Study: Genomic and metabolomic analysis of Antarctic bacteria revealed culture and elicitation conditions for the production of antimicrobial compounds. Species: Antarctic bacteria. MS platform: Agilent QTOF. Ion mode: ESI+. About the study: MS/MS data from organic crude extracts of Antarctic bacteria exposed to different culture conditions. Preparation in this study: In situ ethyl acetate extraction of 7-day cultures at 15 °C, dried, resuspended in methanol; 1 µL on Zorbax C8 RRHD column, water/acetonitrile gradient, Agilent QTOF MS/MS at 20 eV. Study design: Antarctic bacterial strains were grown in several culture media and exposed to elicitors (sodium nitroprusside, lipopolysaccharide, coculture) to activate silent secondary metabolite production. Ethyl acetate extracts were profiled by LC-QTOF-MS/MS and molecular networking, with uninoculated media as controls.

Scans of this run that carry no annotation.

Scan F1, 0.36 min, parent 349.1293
[56.9621(7.6) | 63.0402(8.0) | 67.0361(100.0) | 67.9871(4.0) | 68.0389(8.0) | 73.0266(4.2) | 78.0281(6.2) | 81.0329(6.0) | 90.9984(7.6) | 91.0389(10.6) | 93.0542(4.6) | 94.9526(8.5) | 97.0481(24.6) | 103.0396(10.8) | 112.9577(8.1) | 127.0544(10.1)]

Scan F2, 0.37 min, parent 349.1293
[53.0413(33.5) | 62.9634(6.9) | 63.0421(2.8) | 67.0367(100.0) | 73.0254(27.9) | 77.0376(11.9) | 78.0284(15.4) | 79.0349(40.0) | 81.0515(9.6) | 82.9461(24.2) | 84.9576(6.1) | 91.0337(35.5) | 93.0509(37.2) | 97.0490(13.7) | 97.0736(9.9) | 145.0750(18.0)]

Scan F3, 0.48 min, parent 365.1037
[67.9788(41.2) | 68.0475(33.5) | 85.0788(14.2) | 93.0689(100.0) | 116.9194(4.3) | 125.8876(18.0) | 136.0027(27.6) | 200.8642(16.3) | 336.7836(21.5)]

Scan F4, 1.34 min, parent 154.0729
[51.0075(17.1) | 52.0010(26.0) | 53.0228(33.6) | 55.9171(4.8) | 68.0324(20.0) | 70.0444(100.0) | 75.0001(4.7) | 98.9909(25.4)]

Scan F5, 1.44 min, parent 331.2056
[67.0461(36.4) | 71.0419(35.4) | 77.0320(100.0) | 81.0634(25.1) | 91.0445(58.6) | 103.0425(38.2) | 105.0559(53.2) | 118.0493(43.5) | 129.0434(26.9) | 130.0631(49.6) | 132.0383(27.3) | 144.0610(26.1) | 151.0332(27.8) | 168.0686(46.9) | 175.0367(32.4) | 181.0511(42.8) | 204.0631(32.8) | 245.0495(27.9)]

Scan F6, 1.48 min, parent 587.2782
[81.0368(51.9) | 91.0439(50.7) | 126.0058(60.7) | 140.0508(100.0) | 175.0717(39.5) | 182.0578(43.4) | 190.0893(53.3) | 200.1039(42.5) | 211.1242(45.8) | 227.0375(94.1) | 232.0717(41.4) | 259.0427(50.3) | 276.0755(64.6) | 279.0941(42.5) | 290.0247(47.0) | 317.0884(54.9) | 362.0897(44.4) | 377.2151(80.2)]

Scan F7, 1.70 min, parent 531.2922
[58.0638(22.0) | 80.9416(17.7) | 81.0317(29.4) | 105.0731(19.3) | 108.0804(34.0) | 119.0912(20.9) | 121.0927(16.8) | 133.0987(100.0) | 149.1363(13.9) | 155.0591(15.2) | 165.1334(30.3) | 181.0605(12.7) | 182.0856(12.7) | 186.0598(16.7) | 222.0921(16.5) | 231.0910(15.9) | 279.0837(25.4) | 381.1226(18.1)]

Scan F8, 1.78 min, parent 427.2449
[55.0538(96.2) | 57.0303(34.7) | 57.0675(61.4) | 67.0527(100.0) | 83.0487(63.1) | 91.0507(7.1) | 105.0670(35.4) | 120.0822(17.7) | 145.0988(5.0) | 260.0620(26.9) | 355.0338(31.6)]

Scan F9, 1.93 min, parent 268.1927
[65.0312(14.1) | 66.0411(19.6) | 77.0301(39.6) | 80.0415(30.4) | 91.0437(33.9) | 93.0467(12.9) | 106.0517(12.5) | 107.0521(21.5) | 117.0436(23.1) | 118.0525(65.7) | 128.0476(24.5) | 129.0541(15.8) | 141.0513(18.1) | 154.0477(13.7) | 166.0449(27.7) | 167.0558(100.0) | 168.0623(33.4) | 182.0694(13.9)]

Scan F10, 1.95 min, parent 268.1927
[65.0325(26.1) | 66.0381(46.0) | 77.0287(56.0) | 80.0390(37.9) | 91.0433(86.6) | 92.0417(20.6) | 93.0489(31.0) | 107.0481(29.5) | 117.0422(41.6) | 118.0516(87.1) | 128.0468(28.7) | 129.0559(23.3) | 130.0479(20.1) | 141.0544(26.0) | 166.0454(49.0) | 167.0529(100.0) | 168.0591(93.8) | 169.0686(23.4)]

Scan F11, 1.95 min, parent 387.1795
[77.0300(43.5) | 79.0451(59.3) | 80.0480(5.6) | 91.0437(4.4) | 103.0426(22.9) | 104.0447(2.6) | 105.0583(100.0) | 106.0606(4.3) | 131.0664(2.1)]

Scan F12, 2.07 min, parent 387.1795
[53.0333(2.3) | 77.0305(49.2) | 79.0456(41.9) | 80.0478(3.1) | 91.0438(7.4) | 103.0426(18.8) | 104.0452(3.3) | 105.0584(100.0) | 106.0623(4.6)]

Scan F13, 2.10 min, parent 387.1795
[53.0339(2.1) | 65.0322(3.1) | 77.0301(38.5) | 78.0328(7.6) | 79.0448(30.2) | 80.0479(4.9) | 91.0447(8.1) | 101.0243(2.3) | 103.0430(22.1) | 104.0440(2.1) | 105.0582(100.0) | 106.0619(8.6) | 201.0463(2.5)]

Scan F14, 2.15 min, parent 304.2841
[55.0512(7.9) | 56.0426(100.0) | 57.0624(55.5) | 59.0688(11.4) | 60.0364(19.7) | 72.0440(8.2) | 74.0510(37.1) | 88.0618(27.9) | 165.0481(11.3) | 203.0680(9.1)]

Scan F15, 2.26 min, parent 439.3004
[68.0554(4.5) | 77.0387(8.9) | 79.0512(5.5) | 91.0513(10.1) | 119.0544(5.5) | 144.0795(6.9) | 167.0603(11.5) | 263.1130(5.2) | 284.1077(4.5) | 296.0923(7.3) | 327.0872(5.0) | 341.1087(8.5) | 355.1059(100.0) | 369.1313(10.7) | 370.1411(6.3) | 371.1524(9.5) | 385.1687(6.6) | 399.1644(23.4)]

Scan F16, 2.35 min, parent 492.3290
[55.0520(75.5) | 59.0462(79.8) | 77.0370(24.9) | 87.0417(19.2) | 105.0666(61.4) | 106.0374(21.7) | 131.0454(66.4) | 131.0723(79.7) | 147.1094(55.0) | 172.1015(13.8) | 175.1437(69.8) | 176.1080(15.4) | 207.0415(24.7) | 217.0739(100.0) | 221.1093(74.4) | 229.0716(26.1) | 275.1407(27.5) | 313.0493(14.4)]

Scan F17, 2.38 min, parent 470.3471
[55.0478(14.7) | 56.0521(3.7) | 57.0274(21.5) | 57.0630(3.7) | 58.0591(100.0) | 59.0663(66.4) | 60.0746(21.0) | 67.0461(81.2) | 68.0472(3.5) | 69.0629(9.2) | 77.0339(5.0) | 79.0453(11.5) | 80.0496(4.8) | 81.0617(25.7) | 85.0183(6.2) | 95.0770(9.3) | 144.0797(4.0) | 236.1351(3.5)]

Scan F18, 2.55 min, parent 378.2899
[55.0644(32.5) | 65.0485(6.0) | 80.0628(5.5) | 81.0705(6.5) | 92.0647(9.6) | 93.0747(26.2) | 107.0777(23.1) | 108.0863(5.5) | 117.0624(8.2) | 119.0824(7.9) | 166.0915(5.0) | 167.1027(100.0) | 168.1111(42.9) | 169.1115(14.9) | 183.1236(15.4) | 184.1324(80.7) | 185.1360(11.3) | 195.1256(18.2)]

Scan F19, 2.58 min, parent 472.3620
[55.0640(53.0) | 57.0422(31.9) | 57.0788(15.0) | 58.0748(100.0) | 59.0826(63.8) | 60.0917(14.1) | 67.0662(8.8) | 69.0814(15.8) | 70.0815(5.2) | 77.0514(15.4) | 79.0672(9.3) | 81.0823(8.9) | 83.0986(7.7) | 91.0660(7.1) | 152.0869(4.3) | 153.0934(11.8) | 175.0421(4.6) | 251.0813(4.7)]

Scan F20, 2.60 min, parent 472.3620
[55.0647(44.2) | 56.0691(5.4) | 57.0444(38.3) | 57.0811(14.2) | 58.0467(3.8) | 58.0756(100.0) | 59.0832(65.8) | 60.0912(23.9) | 67.0664(7.4) | 69.0822(15.9) | 70.0804(3.4) | 71.0984(3.9) | 73.0390(4.4) | 79.0684(6.2) | 81.0840(7.1) | 91.0727(3.0) | 122.1223(3.1) | 251.0959(4.5)]

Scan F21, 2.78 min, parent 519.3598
[57.0687(12.0) | 106.0639(12.0) | 117.0575(8.3) | 118.0634(36.9) | 119.0635(6.5) | 119.0758(7.1) | 131.0705(6.6) | 132.0804(96.7) | 133.0824(15.0) | 134.0957(10.5) | 144.0784(27.6) | 145.0874(23.3) | 146.0930(15.2) | 158.0935(27.2) | 159.1016(36.0) | 174.1260(100.0) | 175.1304(17.4) | 198.1243(9.7)]

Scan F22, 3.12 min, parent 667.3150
[67.0677(100.0) | 69.0320(37.9) | 71.0836(10.5) | 85.0974(69.0) | 85.1065(40.1) | 95.0902(35.3) | 97.0976(72.7) | 121.0578(62.5) | 145.0681(56.5) | 145.0843(27.2) | 209.0184(45.8) | 211.1214(27.5) | 306.0509(17.0) | 354.1930(20.4) | 395.2354(47.7) | 400.1311(94.0) | 406.1833(45.4) | 654.3643(53.6)]

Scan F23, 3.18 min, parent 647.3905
[56.0578(13.1) | 57.0695(76.9) | 58.0737(86.9) | 105.0737(16.0) | 117.0661(22.7) | 121.0619(64.6) | 129.0533(16.2) | 133.0981(22.3) | 147.0842(27.9) | 147.1129(32.3) | 175.1448(13.0) | 235.0527(100.0) | 236.0432(15.7) | 243.0967(31.5) | 291.0942(33.2) | 420.2372(20.7) | 431.2697(19.5) | 507.2562(13.2)]
